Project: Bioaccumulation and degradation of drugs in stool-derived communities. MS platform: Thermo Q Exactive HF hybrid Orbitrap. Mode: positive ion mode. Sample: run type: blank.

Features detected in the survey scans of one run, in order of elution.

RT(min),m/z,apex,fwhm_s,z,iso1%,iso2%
0.78,99.014,2.9e5,3,-,-,-
0.78,424.977,1.3e5,6,-,-,-
0.78,279.080,1.1e5,4,-,-,-
0.78,668.960,9.5e4,4,-,-,-
0.79,136.022,2.7e5,114,-,-,-
0.79,277.079,2.6e5,5,-,-,-
0.79,384.947,2.3e5,7,-,-,-
0.79,111.081,1.4e5,10,-,-,-
0.79,370.110,8.6e4,3,-,-,-
0.79,235.154,7.7e4,10,-,-,-
0.79,320.063,7.7e4,4,-,-,-
0.79,214.105,6.9e4,4,-,-,-
0.79,199.169,6.5e4,5,-,-,-
0.79,298.053,8.8e5,6,-,-,-
0.79,130.159,4.6e5,11,-,-,-
0.79,326.048,4.4e5,6,1,16,-
0.79,123.097,4.1e5,3,-,-,-
0.79,339.080,3.6e5,6,-,-,-
0.79,299.048,1.9e5,6,-,-,-
0.79,325.065,1.8e5,5,-,-,-
0.79,125.082,1.8e5,7,-,-,-
0.79,316.019,1.3e5,5,-,-,-
0.79,290.269,1.2e5,2,-,-,-
0.79,702.141,1.1e5,2,-,-,-
0.79,131.070,9.8e4,7,-,-,-
0.79,117.066,9.6e4,8,-,-,-
0.79,159.973,9.4e4,5,-,-,-
0.79,246.243,9.4e4,8,-,-,-
0.79,208.108,8.9e4,6,-,-,-
0.79,249.196,8.8e4,3,-,-,-
0.79,336.202,8.7e4,3,-,-,-
0.79,640.965,7.7e4,5,-,-,-
0.79,215.139,6.7e4,5,-,-,-
0.80,285.022,7.8e5,5,-,-,-
0.80,661.115,5.7e5,3,1,39,-
0.80,274.274,3.8e5,6,-,-,-
0.80,228.196,3.6e5,20,-,-,-
0.80,523.031,3.2e5,5,1,43,-
0.80,445.088,2.7e5,4,-,-,-
0.80,564.057,2.6e5,6,-,-,-
0.80,319.074,2.5e5,6,-,-,-
0.80,402.957,1.8e5,6,-,-,-
0.80,198.177,1.8e5,7,-,-,-
0.80,421.110,1.8e5,3,-,-,-
0.80,278.047,1.7e5,6,-,-,-
0.80,541.041,1.7e5,5,-,-,-
0.80,101.096,1.6e5,14,-,-,-
0.80,429.969,1.5e5,7,-,-,-
0.80,449.068,1.4e5,2,-,-,-
0.80,385.074,1.4e5,6,-,-,-
0.80,77.039,1.4e5,12,-,-,-
0.80,422.099,1.3e5,3,-,-,-
0.80,206.190,1.3e5,6,-,-,-
0.80,279.046,1.1e5,4,-,-,-
0.80,126.078,1.0e5,2,-,-,-
0.80,234.058,9.8e4,3,-,-,-
0.80,171.101,9.5e4,4,-,-,-
0.80,139.112,8.9e4,7,-,-,-
0.80,184.091,8.4e4,2,-,-,-
0.80,195.027,8.4e4,4,-,-,-
0.80,99.092,8.3e4,5,-,-,-
0.80,279.037,8.1e4,2,-,-,-
0.80,127.087,6.7e4,3,-,-,-
0.81,450.065,6.2e5,3,2,44,-
0.81,242.011,3.7e5,10,-,-,-
0.81,423.978,3.2e5,7,-,-,-
0.81,464.133,2.5e5,4,-,-,-
0.81,340.075,2.2e5,7,-,-,-
0.81,260.125,1.8e5,5,-,-,-
0.81,250.129,1.7e5,5,-,-,-
0.81,348.030,1.3e5,7,-,-,-
0.81,223.054,1.1e5,29,-,-,-
0.81,466.133,7.6e4,2,-,-,-
0.81,642.964,6.6e4,2,-,-,-
0.81,242.284,1.7e5,14,-,-,-
0.81,196.220,1.0e5,21,-,-,-
0.81,90.507,9.9e4,3,-,-,-
0.81,154.086,8.9e4,7,-,-,-
0.81,108.518,8.6e4,2,-,-,-
0.81,228.232,8.2e4,8,-,-,-
0.82,502.882,3.9e5,7,-,-,-
0.82,307.004,2.9e5,7,-,-,-
0.82,329.176,1.6e5,8,-,-,-
0.82,96.972,9.8e4,3,-,-,-
0.82,146.060,7.4e4,3,-,-,-
0.82,318.908,7.1e4,5,-,-,-
0.83,99.014,2.6e5,2,-,-,-
0.83,504.880,1.2e5,7,-,-,-
0.83,122.071,9.5e4,5,-,-,-
0.83,95.049,8.5e4,28,-,-,-
0.84,137.998,1.0e5,13,-,-,-
0.84,222.016,1.0e5,15,-,-,-
0.84,264.873,7.5e4,4,-,-,-
0.84,138.055,6.1e4,4,-,-,-
0.84,182.939,2.3e5,11,-,-,-
0.84,288.290,2.2e5,7,-,-,-
0.84,183.033,1.7e5,2,-,-,-
0.84,212.118,1.3e5,17,-,-,-
0.84,364.798,1.1e5,14,-,-,-
0.84,154.123,9.9e4,67,-,-,-
0.84,157.006,9.1e4,3,-,-,-
0.84,140.991,8.0e4,10,-,-,-
0.84,219.157,7.9e4,9,-,-,-
0.84,197.167,7.5e4,19,-,-,-
0.84,141.927,7.3e4,2,-,-,-
0.84,83.086,7.0e4,2,-,-,-
0.84,111.522,6.3e4,3,-,-,-
0.85,219.174,2.6e5,8,-,-,-
0.85,387.941,1.6e5,11,-,-,-
0.85,91.059,1.0e5,10,-,-,-
0.85,202.159,1.0e5,2,-,-,-
0.85,230.248,9.6e4,4,-,-,-
0.85,355.932,7.1e4,3,-,-,-
0.85,115.980,6.9e4,3,-,-,-
0.85,150.128,6.9e4,5,-,-,-
0.85,159.157,6.1e4,2,-,-,-
0.86,114.965,9.4e4,12,-,-,-
0.86,82.228,7.8e4,8,-,-,-
0.86,60.081,7.5e4,3,-,-,-
0.86,359.910,1.2e5,5,-,-,-
0.87,255.006,1.1e5,4,-,-,-
0.87,377.829,8.3e4,6,-,-,-
0.87,163.098,6.6e4,3,-,-,-
0.87,139.087,6.2e4,3,-,-,-
0.88,505.749,1.9e5,6,-,-,-
0.88,99.014,1.7e5,5,-,-,-
0.88,437.796,1.5e5,11,-,-,-
0.88,336.803,1.2e5,6,-,-,-
0.88,182.970,1.1e5,3,-,-,-
0.88,409.820,1.0e5,17,-,-,-
0.88,311.032,9.0e4,7,-,-,-
0.88,221.138,6.4e4,5,-,-,-
0.88,318.792,1.6e5,7,-,-,-
0.88,178.123,1.3e5,12,-,-,-
0.88,357.824,1.0e5,10,-,-,-
0.88,179.064,1.0e5,12,-,-,-
0.88,420.318,7.7e4,7,-,-,-
0.88,87.056,7.6e4,11,-,-,-
0.88,244.154,5.7e4,3,-,-,-
0.89,180.102,1.3e5,5,-,-,-
0.89,235.154,9.8e4,16,-,-,-
0.89,200.972,9.5e4,21,-,-,-
0.89,174.128,8.5e4,22,-,-,-
0.89,331.896,8.1e4,10,-,-,-
0.89,111.522,7.9e4,2,-,-,-
0.89,158.096,7.1e4,7,-,-,-
0.89,330.930,6.2e4,2,-,-,-
0.89,211.133,5.1e4,3,-,-,-
0.90,198.177,1.8e5,4,-,-,-
0.90,99.044,7.4e4,4,-,-,-
0.90,304.902,6.4e4,4,-,-,-
0.90,213.149,6.2e4,6,-,-,-
0.90,163.991,6.2e4,4,-,-,-
0.90,194.118,6.0e4,3,-,-,-
0.90,251.128,5.9e4,7,-,-,-
0.90,189.124,5.8e4,4,-,-,-
0.90,183.009,5.1e4,5,-,-,-
0.90,145.979,9.4e4,8,-,-,-
0.90,168.920,9.1e4,3,-,-,-
0.90,182.293,7.7e4,3,-,-,-
0.90,183.681,7.7e4,3,-,-,-
0.90,117.091,7.0e4,6,-,-,-
0.90,69.070,6.2e4,5,-,-,-
0.90,465.792,4.6e4,6,-,-,-
0.91,355.876,2.9e5,31,-,-,-
0.91,182.942,1.6e5,4,-,-,-
0.91,183.032,1.5e5,2,-,-,-
0.91,109.076,1.2e5,14,-,-,-
0.91,224.128,1.0e5,5,-,-,-
0.91,201.999,9.6e4,6,-,-,-
0.91,282.910,8.3e4,12,-,-,-
0.91,385.246,5.9e4,4,-,-,-
0.92,168.066,1.4e5,13,-,-,-
0.92,153.011,1.0e5,17,-,-,-
0.92,380.337,6.9e4,5,-,-,-
0.92,129.102,6.4e4,3,-,-,-
0.92,144.066,6.0e4,7,-,-,-
0.92,167.107,6.0e4,3,-,-,-
0.93,99.014,1.5e5,2,-,-,-
0.93,216.138,8.6e4,51,-,-,-
0.93,186.185,7.6e4,12,-,-,-
0.93,337.121,7.0e4,5,-,-,-
0.93,300.897,6.2e4,9,-,-,-
0.93,73.065,5.7e4,5,-,-,-
0.93,406.329,5.0e4,3,-,-,-
0.93,198.149,6.3e4,3,-,-,-
0.94,214.102,1.5e5,3,-,-,-
0.94,126.077,8.5e4,14,-,-,-
0.94,164.107,6.7e4,7,-,-,-
0.94,183.149,6.5e4,4,-,-,-
0.94,152.071,6.0e4,3,-,-,-
0.95,183.985,2.6e5,2,-,-,-
0.95,109.101,8.3e4,8,-,-,-
0.95,99.092,6.7e4,10,-,-,-
0.95,157.006,6.6e4,5,-,-,-
0.95,159.121,5.7e4,4,-,-,-
0.95,478.823,1.1e5,19,-,-,-
0.95,395.796,1.1e5,21,-,-,-
0.95,316.891,9.9e4,28,-,-,-
0.95,162.076,7.1e4,4,-,-,-
